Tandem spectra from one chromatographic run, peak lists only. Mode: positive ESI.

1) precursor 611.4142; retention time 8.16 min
611.414   100%
200.953   43%
609.340   42%
64.978   6%
201.953   6%
216.923   5%
606.222   5%
336.926   4%

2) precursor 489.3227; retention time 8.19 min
489.322   100%
158.964   6%
90.976   5%
226.948   4%
487.354   4%
216.923   3%
354.074   3%

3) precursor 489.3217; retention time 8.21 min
489.321   100%
158.965   10%
226.952   8%
265.083   6%
90.975   6%
80.947   6%
487.364   5%
216.920   5%

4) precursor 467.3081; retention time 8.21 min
467.306   100%
132.988   4%
465.228   4%

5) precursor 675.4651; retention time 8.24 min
675.466   100%
200.952   2%
336.925   1%
226.951   1%

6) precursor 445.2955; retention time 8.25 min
445.295   100%
128.955   12%
443.303   6%

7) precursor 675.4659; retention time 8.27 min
675.466   100%
200.952   16%
336.929   4%
226.950   3%
673.408   2%
158.964   2%
90.977   1%
264.931   1%

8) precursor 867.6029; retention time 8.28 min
867.601   100%
200.953   19%
226.953   16%
216.925   10%
90.976   6%
158.963   6%
336.939   6%
128.958   6%
394.887   5%

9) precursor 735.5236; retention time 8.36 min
735.523   100%
200.952   1%
309.277   1%
401.300   1%
336.928   1%

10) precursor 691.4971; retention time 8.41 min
691.496   100%
226.951   12%
216.924   7%
158.964   4%
352.899   3%
687.960   3%
420.880   2%
689.434   2%

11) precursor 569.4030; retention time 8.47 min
569.403   100%
226.953   14%
158.965   5%
90.977   5%
128.952   3%
284.293   3%
311.294   3%

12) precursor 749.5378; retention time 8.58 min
749.536   100%
216.922   20%
226.951   17%
158.961   10%
90.977   9%
200.955   6%
747.471   5%
410.849   5%

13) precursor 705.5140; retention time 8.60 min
705.514   100%
226.952   44%
158.966   15%
200.952   9%
294.937   6%
362.924   6%
703.464   5%
294.866   5%

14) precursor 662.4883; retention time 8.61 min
662.491   100%
200.952   7%
311.297   4%
158.965   4%
216.934   3%
660.398   3%

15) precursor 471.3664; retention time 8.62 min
471.365   100%
200.951   10%
469.349   5%
64.978   3%
158.963   3%

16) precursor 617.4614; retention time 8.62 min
617.459   100%
540.007   23%
477.990   10%
558.018   8%
455.989   5%
475.996   5%
393.969   4%
415.973   3%
413.976   3%
331.950   2%
311.948   2%
457.982   1%
351.964   1%
352.940   1%
289.947   1%
353.957   1%
395.969   1%
411.982   1%
329.962   1%
158.964   1%
226.950   1%
269.939   1%
333.948   1%
216.925   1%

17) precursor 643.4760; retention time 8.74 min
643.475   100%
641.460   11%
200.950   4%
641.333   3%
252.882   3%
158.963   2%
640.456   2%
641.942   2%
174.953   2%

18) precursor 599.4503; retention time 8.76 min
599.449   100%
200.952   18%
597.434   8%
226.950   4%
190.925   3%
597.599   3%
597.309   3%
312.325   2%
596.596   2%
158.966   2%
82.946   2%

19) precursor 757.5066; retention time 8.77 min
757.507   100%
226.953   32%
158.962   10%
216.923   9%
352.898   8%
200.950   7%
755.483   6%
80.950   4%
218.921   4%

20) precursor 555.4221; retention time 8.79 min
555.424   100%
226.951   16%
158.964   14%
216.922   12%
553.347   9%
90.977   8%
184.888   8%
553.296   5%
552.391   5%
553.696   4%

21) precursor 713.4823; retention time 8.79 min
713.479   100%
200.952   6%
320.858   4%
158.959   4%
711.443   3%
264.926   3%
174.952   3%
226.952   3%
310.925   3%

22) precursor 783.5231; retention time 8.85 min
783.522   100%
226.949   9%
378.915   7%
781.514   4%
174.955   4%
310.925   3%
158.968   3%

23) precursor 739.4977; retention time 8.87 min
739.496   100%
200.952   5%
226.952   4%
708.467   4%
216.921   3%
336.929   2%
737.516   2%
158.964   2%
218.917   2%
329.241   2%

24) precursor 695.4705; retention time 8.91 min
695.471   100%
693.455   67%
226.950   40%
216.922   30%
158.963   15%
664.435   12%
218.919   11%
665.453   9%
437.212   7%
506.355   6%
438.221   5%
184.887   5%
90.977   5%

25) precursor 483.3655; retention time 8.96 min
483.365   100%
184.887   19%
481.267   17%
80.949   6%

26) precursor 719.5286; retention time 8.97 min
719.528   100%
174.953   1%
200.951   1%
226.952   1%
252.878   1%
158.964   1%
310.929   1%
378.917   1%
242.943   1%
437.214   1%
216.923   1%
310.830   1%
378.822   1%
531.356   1%
446.808   1%

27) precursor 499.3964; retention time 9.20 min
499.396   100%
158.962   22%
226.951   14%
184.888   13%
90.976   11%
252.876   5%
320.857   2%

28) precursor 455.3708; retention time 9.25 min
455.372   100%
184.889   13%
185.888   2%
216.922   2%
252.873   2%
182.893   2%

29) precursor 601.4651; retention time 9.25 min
601.467   100%
200.952   56%
326.897   11%
158.962   9%
226.951   8%
190.921   7%
284.814   6%
258.909   4%
336.931   4%
90.976   4%
352.805   4%

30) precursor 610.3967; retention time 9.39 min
200.952   100%
610.397   26%
336.926   17%
64.979   7%
268.940   5%
404.911   5%

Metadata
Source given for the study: Marine Sediment
MS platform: impact
Study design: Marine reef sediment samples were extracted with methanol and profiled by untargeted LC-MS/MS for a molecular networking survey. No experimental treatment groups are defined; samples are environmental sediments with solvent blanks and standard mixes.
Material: marine reef sediment
Method: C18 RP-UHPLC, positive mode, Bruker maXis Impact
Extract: 50% methanol
Dataset: SEED Sediment Samples Dec 2018
